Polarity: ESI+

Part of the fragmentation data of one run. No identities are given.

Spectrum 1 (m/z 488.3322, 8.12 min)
80.057 ... 4 | 87.043 ... 4 | 91.055 ... 6 | 93.076 ... 4 | 97.100 ... 5 | 113.094 ... 5 | 124.080 ... 6 | 126.026 ... 5 | 133.090 ... 6 | 153.083 ... 5 | 166.098 ... 5 | 173.130 ... 4 | 178.112 ... 4 | 191.143 ... 4 | 205.120 ... 4 | 207.132 ... 4 | 232.097 ... 4 | 232.130 ... 5 | 233.117 ... 14 | 235.126 ... 8 | 293.183 ... 4 | 301.239 ... 4 | 363.270 ... 4 | 452.541 ... 4 | 485.381 ... 13 | 486.314 ... 4 | 486.389 ... 7 | 488.334 ... 100

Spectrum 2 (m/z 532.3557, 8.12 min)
85.107 ... 2 | 87.045 ... 2 | 89.062 ... 3 | 112.116 ... 2 | 147.116 ... 2 | 155.179 ... 2 | 175.146 ... 2 | 177.112 ... 2 | 187.106 ... 2 | 188.104 ... 2 | 205.089 ... 2 | 210.112 ... 2 | 261.145 ... 2 | 277.150 ... 3 | 277.188 ... 3 | 284.997 ... 2 | 339.320 ... 3 | 363.298 ... 3 | 393.193 ... 2 | 395.234 ... 4 | 457.200 ... 2 | 507.329 ... 3 | 521.382 ... 2 | 521.877 ... 3 | 529.406 ... 2 | 530.375 ... 2 | 530.847 ... 4 | 532.358 ... 100

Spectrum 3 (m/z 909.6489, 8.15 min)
184.073 ... 2 | 199.086 ... 1 | 215.122 ... 2 | 233.115 ... 2 | 265.141 ... 1 | 309.278 ... 2 | 391.204 ... 1 | 391.247 ... 1 | 422.270 ... 1 | 449.331 ... 1 | 467.343 ... 2 | 479.366 ... 2 | 787.190 ... 1 | 815.457 ... 1 | 819.570 ... 2 | 832.040 ... 2 | 852.898 ... 1 | 905.602 ... 3 | 905.702 ... 6 | 905.889 ... 2 | 906.077 ... 3 | 906.569 ... 4 | 906.624 ... 2 | 906.692 ... 3 | 907.075 ... 1 | 907.588 ... 6 | 908.101 ... 2 | 909.650 ... 100

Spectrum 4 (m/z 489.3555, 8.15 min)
83.093 ... 4 | 85.062 ... 4 | 89.057 ... 5 | 93.069 ... 3 | 102.064 ... 5 | 109.099 ... 7 | 139.111 ... 3 | 153.085 ... 3 | 177.112 ... 5 | 187.151 ... 3 | 190.151 ... 3 | 195.129 ... 3 | 201.162 ... 3 | 207.142 ... 4 | 215.169 ... 3 | 226.096 ... 3 | 233.115 ... 46 | 233.145 ... 3 | 234.119 ... 9 | 235.125 ... 8 | 309.192 ... 7 | 337.314 ... 4 | 379.259 ... 3 | 427.289 ... 3 | 486.352 ... 8 | 487.353 ... 5 | 487.834 ... 4 | 489.351 ... 100

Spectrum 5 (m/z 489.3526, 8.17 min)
117.091 ... 6 | 120.957 ... 5 | 135.085 ... 6 | 150.053 ... 7 | 158.101 ... 5 | 161.134 ... 7 | 203.140 ... 5 | 209.084 ... 6 | 209.119 ... 6 | 215.136 ... 5 | 233.113 ... 84 | 234.117 ... 5 | 235.128 ... 14 | 236.146 ... 5 | 269.223 ... 6 | 288.153 ... 6 | 288.867 ... 5 | 317.253 ... 6 | 337.311 ... 8 | 361.190 ... 5 | 375.251 ... 5 | 405.358 ... 6 | 456.376 ... 5 | 467.814 ... 8 | 487.282 ... 6 | 487.326 ... 8 | 487.354 ... 18 | 489.356 ... 100

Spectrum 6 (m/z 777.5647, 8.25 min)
85.103 ... 3 | 157.108 ... 3 | 175.133 ... 4 | 177.121 ... 4 | 186.121 ... 5 | 244.155 ... 3 | 264.122 ... 3 | 273.185 ... 7 | 311.154 ... 3 | 311.302 ... 5 | 325.264 ... 5 | 438.784 ... 3 | 477.378 ... 3 | 521.344 ... 3 | 612.384 ... 3 | 675.419 ... 3 | 703.488 ... 3 | 745.980 ... 3 | 756.560 ... 3 | 773.509 ... 7 | 773.989 ... 8 | 774.501 ... 16 | 774.562 ... 6 | 775.012 ... 7 | 775.493 ... 21 | 775.557 ... 11 | 776.008 ... 12 | 777.570 ... 100

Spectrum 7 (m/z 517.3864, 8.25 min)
97.063 ... 7 | 105.074 ... 6 | 147.067 ... 6 | 155.103 ... 7 | 187.109 ... 5 | 218.122 ... 5 | 233.114 ... 35 | 236.136 ... 10 | 261.146 ... 71 | 262.147 ... 17 | 263.161 ... 5 | 284.279 ... 8 | 291.121 ... 5 | 321.242 ... 5 | 328.197 ... 5 | 358.164 ... 5 | 459.295 ... 8 | 459.351 ... 6 | 479.254 ... 9 | 488.841 ... 6 | 497.355 ... 6 | 514.318 ... 8 | 514.380 ... 9 | 514.419 ... 27 | 514.812 ... 6 | 515.367 ... 72 | 515.840 ... 5 | 517.384 ... 100

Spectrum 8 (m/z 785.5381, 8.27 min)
133.087 ... 3 | 137.068 ... 3 | 160.119 ... 4 | 184.076 ... 5 | 243.233 ... 3 | 311.296 ... 6 | 312.290 ... 3 | 313.323 ... 3 | 325.275 ... 3 | 345.187 ... 5 | 439.165 ... 3 | 478.474 ... 3 | 490.341 ... 4 | 561.834 ... 3 | 696.397 ... 3 | 781.512 ... 7 | 781.564 ... 4 | 781.975 ... 5 | 782.497 ... 11 | 782.573 ... 5 | 782.989 ... 9 | 783.422 ... 4 | 783.493 ... 17 | 783.555 ... 5 | 783.636 ... 3 | 783.945 ... 4 | 784.010 ... 5 | 785.538 ... 100

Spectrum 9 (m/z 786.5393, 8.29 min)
83.049 ... 2 | 121.062 ... 3 | 133.092 ... 3 | 175.133 ... 3 | 184.075 ... 4 | 199.116 ... 3 | 199.131 ... 4 | 294.211 ... 3 | 309.278 ... 3 | 420.334 ... 2 | 485.294 ... 2 | 603.525 ... 3 | 603.563 ... 3 | 653.451 ... 3 | 704.453 ... 3 | 744.703 ... 3 | 771.005 ... 2 | 782.485 ... 5 | 782.583 ... 3 | 783.008 ... 6 | 783.412 ... 3 | 783.493 ... 11 | 783.576 ... 5 | 783.881 ... 4 | 784.048 ... 3 | 784.558 ... 10 | 784.995 ... 4 | 786.537 ... 100

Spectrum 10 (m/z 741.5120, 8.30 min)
89.061 ... 6 | 111.087 ... 3 | 175.068 ... 6 | 177.097 ... 4 | 207.136 ... 4 | 215.178 ... 5 | 233.127 ... 4 | 276.227 ... 3 | 287.152 ... 8 | 309.277 ... 6 | 311.294 ... 4 | 389.794 ... 3 | 417.266 ... 3 | 439.354 ... 3 | 471.332 ... 3 | 487.292 ... 3 | 513.352 ... 4 | 527.347 ... 3 | 573.455 ... 4 | 697.216 ... 3 | 707.957 ... 3 | 720.929 ... 3 | 737.482 ... 4 | 737.968 ... 13 | 738.471 ... 16 | 738.956 ... 8 | 739.473 ... 18 | 741.513 ... 100

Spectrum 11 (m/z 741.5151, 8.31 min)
187.100 ... 4 | 195.138 ... 4 | 199.143 ... 4 | 251.122 ... 4 | 279.241 ... 3 | 309.117 ... 4 | 309.280 ... 9 | 311.294 ... 6 | 312.302 ... 4 | 357.241 ... 4 | 407.835 ... 5 | 521.350 ... 3 | 597.413 ... 4 | 660.412 ... 4 | 686.445 ... 4 | 737.554 ... 6 | 737.983 ... 8 | 738.459 ... 12 | 738.513 ... 9 | 738.616 ... 4 | 738.974 ... 17 | 739.405 ... 3 | 739.473 ... 15 | 739.522 ... 7 | 739.574 ... 9 | 739.731 ... 4 | 739.991 ... 9 | 741.514 ... 100

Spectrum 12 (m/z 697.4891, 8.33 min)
81.071 ... 4 | 125.069 ... 5 | 125.097 ... 4 | 171.105 ... 5 | 171.131 ... 5 | 182.157 ... 4 | 189.102 ... 5 | 245.156 ... 5 | 269.220 ... 4 | 309.275 ... 6 | 311.297 ... 5 | 325.285 ... 4 | 401.229 ... 5 | 439.266 ... 10 | 440.236 ... 4 | 444.338 ... 5 | 506.351 ... 5 | 545.376 ... 5 | 577.423 ... 5 | 619.391 ... 4 | 691.291 ... 5 | 694.463 ... 5 | 694.944 ... 5 | 695.399 ... 4 | 695.463 ... 27 | 695.576 ... 10 | 695.945 ... 6 | 697.485 ... 100

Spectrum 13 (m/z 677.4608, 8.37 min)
85.107 ... 4 | 127.087 ... 4 | 145.101 ... 3 | 156.122 ... 4 | 164.145 ... 4 | 247.128 ... 3 | 282.175 ... 3 | 309.279 ... 5 | 343.328 ... 3 | 359.211 ... 3 | 417.232 ... 3 | 419.214 ... 3 | 421.223 ... 4 | 460.346 ... 3 | 489.352 ... 4 | 547.326 ... 3 | 563.572 ... 3 | 633.426 ... 3 | 667.446 ... 3 | 673.431 ... 3 | 673.932 ... 5 | 674.160 ... 3 | 674.421 ... 5 | 674.466 ... 8 | 674.631 ... 8 | 675.434 ... 21 | 675.600 ... 7 | 677.465 ... 100

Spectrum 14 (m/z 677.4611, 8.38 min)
81.070 ... 5 | 123.119 ... 7 | 135.109 ... 6 | 175.112 ... 9 | 184.071 ... 8 | 196.133 ... 7 | 211.089 ... 9 | 247.240 ... 7 | 283.282 ... 7 | 293.215 ... 5 | 309.277 ... 18 | 310.282 ... 5 | 351.237 ... 6 | 392.215 ... 5 | 421.217 ... 5 | 505.350 ... 10 | 629.711 ... 5 | 673.954 ... 7 | 674.452 ... 22 | 674.637 ... 8 | 674.963 ... 5 | 675.367 ... 12 | 675.464 ... 16 | 675.484 ... 18 | 675.642 ... 7 | 675.917 ... 6 | 675.958 ... 12 | 677.458 ... 100

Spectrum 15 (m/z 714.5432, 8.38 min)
89.062 ... 19 | 95.087 ... 16 | 200.122 ... 11 | 227.132 ... 12 | 245.236 ... 10 | 262.253 ... 100 | 263.253 ... 29 | 280.265 ... 20 | 309.275 ... 24 | 312.301 ... 9 | 323.284 ... 10 | 325.268 ... 9 | 385.183 ... 9 | 400.235 ... 9 | 435.399 ... 9 | 471.337 ... 9 | 534.486 ... 38 | 535.490 ... 29 | 552.502 ... 9 | 672.523 ... 11 | 688.414 ... 10 | 696.543 ... 40 | 697.537 ... 27 | 699.494 ... 9 | 710.960 ... 16 | 711.510 ... 26 | 711.987 ... 14 | 712.488 ... 13

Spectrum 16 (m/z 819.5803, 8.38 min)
87.044 ... 6 | 134.091 ... 4 | 195.812 ... 7 | 202.135 ... 4 | 215.147 ... 4 | 221.141 ... 7 | 287.158 ... 6 | 309.279 ... 4 | 311.317 ... 4 | 353.263 ... 4 | 504.350 ... 4 | 544.329 ... 6 | 563.373 ... 5 | 568.417 ... 4 | 627.243 ... 4 | 743.474 ... 7 | 787.038 ... 4 | 798.844 ... 4 | 815.585 ... 17 | 816.011 ... 6 | 816.057 ... 11 | 816.518 ... 16 | 816.567 ... 20 | 816.993 ... 7 | 817.043 ... 7 | 817.576 ... 31 | 818.038 ... 18 | 819.580 ... 100

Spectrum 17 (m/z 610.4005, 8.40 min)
95.088 ... 6 | 101.073 ... 7 | 119.086 ... 7 | 164.917 ... 6 | 189.176 ... 7 | 227.179 ... 9 | 227.199 ... 8 | 249.110 ... 6 | 275.148 ... 6 | 281.181 ... 7 | 283.720 ... 6 | 310.296 ... 6 | 323.095 ... 7 | 339.329 ... 7 | 349.906 ... 6 | 357.279 ... 6 | 401.296 ... 7 | 423.374 ... 7 | 437.348 ... 6 | 505.857 ... 6 | 605.406 ... 6 | 607.401 ... 13 | 607.448 ... 8 | 607.919 ... 16 | 608.388 ... 53 | 608.472 ... 9 | 608.888 ... 28 | 610.399 ... 100

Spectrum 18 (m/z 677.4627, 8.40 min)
89.065 ... 6 | 95.087 ... 5 | 123.118 ... 6 | 127.105 ... 5 | 198.994 ... 6 | 215.129 ... 8 | 283.172 ... 6 | 283.261 ... 5 | 293.220 ... 5 | 309.268 ... 15 | 311.284 ... 9 | 314.221 ... 6 | 340.372 ... 5 | 374.187 ... 6 | 489.356 ... 10 | 549.374 ... 7 | 673.484 ... 8 | 673.923 ... 6 | 674.471 ... 19 | 674.511 ... 19 | 674.633 ... 9 | 674.932 ... 17 | 675.416 ... 11 | 675.451 ... 22 | 675.482 ... 18 | 675.626 ... 23 | 675.954 ... 6 | 677.460 ... 100

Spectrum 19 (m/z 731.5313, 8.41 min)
89.062 ... 2 | 95.088 ... 2 | 101.058 ... 7 | 105.073 ... 2 | 117.089 ... 2 | 145.099 ... 2 | 149.139 ... 2 | 183.130 ... 2 | 234.114 ... 2 | 243.210 ... 2 | 249.186 ... 2 | 309.283 ... 5 | 335.216 ... 2 | 340.330 ... 4 | 341.293 ... 2 | 419.326 ... 2 | 493.393 ... 4 | 648.410 ... 2 | 650.250 ... 2 | 727.533 ... 3 | 727.993 ... 3 | 728.465 ... 2 | 728.523 ... 2 | 728.636 ... 2 | 728.981 ... 3 | 729.518 ... 29 | 729.984 ... 4 | 731.528 ... 100

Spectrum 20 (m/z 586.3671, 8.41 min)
99.041 ... 11 | 109.101 ... 12 | 123.055 ... 16 | 137.094 ... 14 | 142.940 ... 14 | 162.901 ... 13 | 171.142 ... 12 | 183.173 ... 13 | 214.189 ... 13 | 227.195 ... 23 | 227.220 ... 23 | 231.171 ... 19 | 277.917 ... 13 | 281.305 ... 12 | 311.298 ... 38 | 319.176 ... 17 | 336.234 ... 15 | 378.773 ... 15 | 484.383 ... 14 | 560.294 ... 14 | 582.895 ... 27 | 583.379 ... 50 | 583.418 ... 30 | 583.465 ... 21 | 583.887 ... 20 | 584.371 ... 20 | 584.448 ... 18 | 586.369 ... 100

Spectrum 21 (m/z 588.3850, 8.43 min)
124.976 ... 4 | 163.112 ... 4 | 173.121 ... 5 | 227.105 ... 4 | 227.200 ... 6 | 233.179 ... 5 | 234.145 ... 5 | 243.127 ... 4 | 257.230 ... 6 | 277.223 ... 4 | 281.299 ... 12 | 303.180 ... 7 | 309.335 ... 5 | 310.326 ... 9 | 317.174 ... 5 | 320.165 ... 4 | 324.335 ... 4 | 333.133 ... 4 | 410.351 ... 4 | 507.050 ... 4 | 571.409 ... 5 | 571.536 ... 4 | 585.427 ... 15 | 585.877 ... 4 | 585.914 ... 4 | 586.363 ... 25 | 586.409 ... 11 | 588.386 ... 100

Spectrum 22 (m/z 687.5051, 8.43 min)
281.292 ... 4 | 285.012 ... 3 | 286.010 ... 2 | 299.065 ... 3 | 300.075 ... 2 | 301.061 ... 3 | 309.287 ... 3 | 312.337 ... 2 | 339.338 ... 3 | 355.069 ... 3 | 360.019 ... 2 | 371.100 ... 4 | 407.233 ... 2 | 418.275 ... 3 | 423.355 ... 2 | 429.082 ... 5 | 431.279 ... 4 | 452.805 ... 2 | 653.132 ... 2 | 683.457 ... 3 | 683.908 ... 3 | 684.409 ... 3 | 684.475 ... 4 | 684.977 ... 3 | 685.430 ... 6 | 685.492 ... 29 | 685.927 ... 2 | 687.503 ... 100

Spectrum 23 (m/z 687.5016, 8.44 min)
89.058 ... 3 | 133.097 ... 2 | 207.042 ... 2 | 226.040 ... 2 | 243.117 ... 2 | 284.267 ... 2 | 299.059 ... 3 | 309.275 ... 3 | 321.158 ... 2 | 355.070 ... 4 | 357.064 ... 2 | 359.025 ... 4 | 367.376 ... 3 | 371.096 ... 5 | 403.231 ... 2 | 429.085 ... 3 | 429.257 ... 2 | 445.110 ... 3 | 672.531 ... 2 | 684.429 ... 4 | 684.469 ... 4 | 684.739 ... 3 | 684.964 ... 4 | 685.480 ... 22 | 685.559 ... 4 | 685.836 ... 2 | 685.962 ... 3 | 687.502 ... 100

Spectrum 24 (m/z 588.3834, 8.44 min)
95.089 ... 7 | 167.097 ... 9 | 177.116 ... 7 | 180.103 ... 9 | 227.202 ... 16 | 282.282 ... 7 | 284.263 ... 10 | 285.194 ... 8 | 289.111 ... 7 | 309.322 ... 11 | 331.189 ... 10 | 337.219 ... 7 | 357.260 ... 7 | 358.263 ... 8 | 394.196 ... 7 | 427.358 ... 9 | 473.358 ... 9 | 483.339 ... 8 | 494.323 ... 9 | 509.431 ... 8 | 529.144 ... 7 | 585.396 ... 16 | 585.627 ... 8 | 586.364 ... 20 | 586.558 ... 9 | 586.671 ... 11 | 586.870 ... 10 | 588.389 ... 100

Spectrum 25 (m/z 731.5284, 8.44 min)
117.091 ... 3 | 145.099 ... 4 | 151.118 ... 4 | 157.099 ... 2 | 161.095 ... 3 | 173.098 ... 3 | 217.103 ... 2 | 249.115 ... 2 | 253.980 ... 2 | 266.022 ... 3 | 279.125 ... 4 | 305.112 ... 3 | 307.161 ... 3 | 310.287 ... 4 | 323.254 ... 4 | 338.240 ... 3 | 367.306 ... 2 | 411.335 ... 3 | 419.221 ... 3 | 431.280 ... 2 | 601.311 ... 2 | 727.510 ... 3 | 727.951 ... 3 | 728.452 ... 3 | 728.514 ... 2 | 729.464 ... 4 | 729.518 ... 21 | 731.529 ... 100

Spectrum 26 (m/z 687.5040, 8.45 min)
117.073 ... 2 | 125.096 ... 4 | 145.063 ... 2 | 171.122 ... 2 | 172.121 ... 2 | 195.153 ... 2 | 225.043 ... 2 | 265.196 ... 2 | 283.266 ... 4 | 309.303 ... 2 | 310.303 ... 2 | 329.158 ... 2 | 335.214 ... 2 | 355.066 ... 4 | 359.037 ... 3 | 403.235 ... 3 | 403.269 ... 2 | 408.388 ... 2 | 422.364 ... 2 | 445.122 ... 2 | 467.308 ... 2 | 666.667 ... 2 | 667.414 ... 2 | 684.023 ... 2 | 684.471 ... 5 | 685.440 ... 9 | 685.489 ... 16 | 687.503 ... 100

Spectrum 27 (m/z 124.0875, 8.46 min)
123.091 ... 18 | 123.968 ... 3 | 124.040 ... 2 | 124.056 ... 3 | 124.087 ... 100

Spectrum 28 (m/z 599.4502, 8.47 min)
85.104 ... 2 | 117.093 ... 3 | 173.131 ... 2 | 189.130 ... 2 | 214.160 ... 2 | 240.189 ... 3 | 253.238 ... 2 | 277.201 ... 2 | 305.181 ... 2 | 305.252 ... 2 | 307.248 ... 2 | 311.295 ... 3 | 319.183 ... 3 | 325.324 ... 2 | 345.207 ... 2 | 365.171 ... 2 | 367.368 ... 2 | 470.411 ... 2 | 491.595 ... 2 | 501.273 ... 2 | 501.335 ... 2 | 581.536 ... 2 | 583.468 ... 4 | 593.722 ... 2 | 596.406 ... 2 | 597.394 ... 2 | 597.456 ... 5 | 599.448 ... 100

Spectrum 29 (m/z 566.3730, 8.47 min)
81.067 ... 3 | 157.103 ... 5 | 159.114 ... 3 | 183.086 ... 3 | 195.095 ... 5 | 224.147 ... 4 | 227.199 ... 7 | 247.243 ... 3 | 262.174 ... 3 | 270.228 ... 3 | 281.292 ... 12 | 282.279 ... 6 | 283.273 ... 4 | 285.186 ... 4 | 325.329 ... 3 | 336.868 ... 3 | 343.244 ... 3 | 357.260 ... 3 | 392.209 ... 4 | 438.784 ... 4 | 443.323 ... 3 | 563.374 ... 9 | 563.426 ... 8 | 563.567 ... 16 | 564.377 ... 17 | 564.569 ... 5 | 564.864 ... 7 | 566.372 ... 100

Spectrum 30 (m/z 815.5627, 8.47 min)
135.119 ... 3 | 197.146 ... 3 | 215.138 ... 3 | 266.159 ... 3 | 309.279 ... 8 | 351.173 ... 4 | 389.246 ... 3 | 459.229 ... 4 | 483.362 ... 3 | 555.383 ... 5 | 649.493 ... 4 | 699.479 ... 5 | 715.095 ... 3 | 728.985 ... 4 | 731.445 ... 3 | 736.475 ... 4 | 777.342 ... 3 | 786.540 ... 3 | 794.613 ... 3 | 802.520 ... 3 | 811.539 ... 12 | 812.025 ... 9 | 812.528 ... 13 | 813.029 ... 10 | 813.506 ... 11 | 813.576 ... 17 | 814.032 ... 7 | 815.561 ... 100
